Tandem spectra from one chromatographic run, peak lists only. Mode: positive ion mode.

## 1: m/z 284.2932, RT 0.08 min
125.1081, 8.0
137.0996, 4.7
140.1463, 7.2
151.1525, 7.3
165.1100, 7.1
177.0792, 5.3
186.1782, 4.9
208.1502, 6.5
214.1395, 6.4
221.2162, 5.4
222.9232, 11.1
239.2039, 22.6
242.2072, 6.1
249.2369, 36.7
252.0684, 8.1
256.3014, 9.8
266.2068, 76.0
267.1605, 100.0

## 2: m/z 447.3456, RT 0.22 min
83.0959, 4.9
141.1079, 65.0
148.9896, 12.2
289.1346, 100.0
307.1113, 33.1
343.0435, 4.1
402.7377, 7.4
428.9965, 5.1
429.8904, 12.1
431.1189, 36.3

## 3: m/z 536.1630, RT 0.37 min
149.0444, 66.2
167.0550, 14.9
221.0833, 13.5
223.0625, 10.9
225.0416, 4.4
239.0946, 4.6
281.0503, 84.2
299.0608, 100.0
326.9643, 6.3
341.0168, 12.2
344.9748, 27.7
359.0277, 16.1
415.0347, 44.6

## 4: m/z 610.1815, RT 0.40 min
149.0444, 16.8
221.0836, 27.8
239.0944, 11.4
281.0500, 15.1
285.0085, 30.9
299.0608, 18.9
344.9760, 5.0
355.0687, 100.0
400.9841, 11.6
415.0359, 10.2
418.9958, 6.1

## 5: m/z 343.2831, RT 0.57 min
119.0710, 54.0
142.9241, 11.0
145.1429, 9.5
198.9202, 22.7
227.0725, 11.7
231.0481, 100.0
240.1734, 49.8
243.0615, 21.3
269.2339, 10.9
280.0149, 14.8
280.9947, 10.8
283.0610, 15.5
286.0676, 8.6
298.0694, 47.9
298.9037, 38.4
299.7641, 8.2
301.1555, 8.2
325.0314, 46.4

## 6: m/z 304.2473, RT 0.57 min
128.9528, 10.6
164.9199, 100.0
218.8627, 16.4
233.0567, 7.7

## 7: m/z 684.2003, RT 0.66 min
101.0446, 6.5
106.0736, 6.9
149.0443, 36.6
221.0833, 51.1
225.0423, 37.6
239.0927, 18.2
281.0502, 13.6
285.0072, 25.0
299.0603, 11.3
341.0162, 79.1
355.0682, 64.0
359.0271, 100.0
379.7511, 6.4
400.9845, 8.9
418.9942, 10.4
429.0866, 29.1
474.1383, 6.8
655.0422, 6.7

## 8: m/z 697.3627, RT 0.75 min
323.3181, 90.0
339.9093, 24.9
512.3781, 23.5
557.1547, 16.7
573.6546, 16.6
599.5848, 17.9
610.6849, 24.2
611.9976, 19.1
612.9022, 22.8
616.3424, 20.6
621.5405, 15.5
634.7160, 23.6
636.6225, 23.4
652.1608, 21.7
652.8647, 35.9
653.8416, 19.7
679.0171, 49.8
680.2374, 100.0

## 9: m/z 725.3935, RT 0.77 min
333.2644, 13.5
339.9808, 17.1
351.3721, 100.0
465.3683, 9.4
483.2947, 8.4
540.5651, 7.4
619.8677, 6.4
638.3555, 12.9
639.5071, 21.3
640.5768, 13.5
658.7119, 8.4
665.0372, 7.5
665.7358, 9.6
666.5387, 8.6
675.7153, 8.2
706.3326, 26.3
707.4103, 38.3
708.3225, 38.2

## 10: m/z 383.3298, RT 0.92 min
128.8469, 6.9
177.1707, 10.0
227.1567, 5.6
243.0492, 5.0
247.2534, 24.1
256.7714, 9.9
267.3357, 5.6
295.3525, 6.2
299.2188, 7.7
311.0608, 6.1
329.3236, 6.5
338.7438, 39.9
341.9551, 8.0
346.7892, 22.1
347.9316, 8.8
355.7313, 10.2
365.1819, 100.0
366.0375, 24.2

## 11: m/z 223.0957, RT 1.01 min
149.1180, 7.4
176.9557, 100.0
205.0924, 61.7
206.9963, 11.8

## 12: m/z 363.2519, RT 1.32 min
99.0852, 29.1
148.9177, 19.4
247.0283, 100.0
265.1593, 19.6
318.7876, 4.6
344.7883, 15.5

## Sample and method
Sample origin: Mus musculus
MS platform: LTQ Orbitrap Velos
Time: 1 days
Treatment: wild-type West Nile virus
Method: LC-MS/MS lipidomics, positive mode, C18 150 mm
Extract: MPLEx chloroform/methanol, lipid phase
Strain: C57BL/6J
Material: brain cortex
Data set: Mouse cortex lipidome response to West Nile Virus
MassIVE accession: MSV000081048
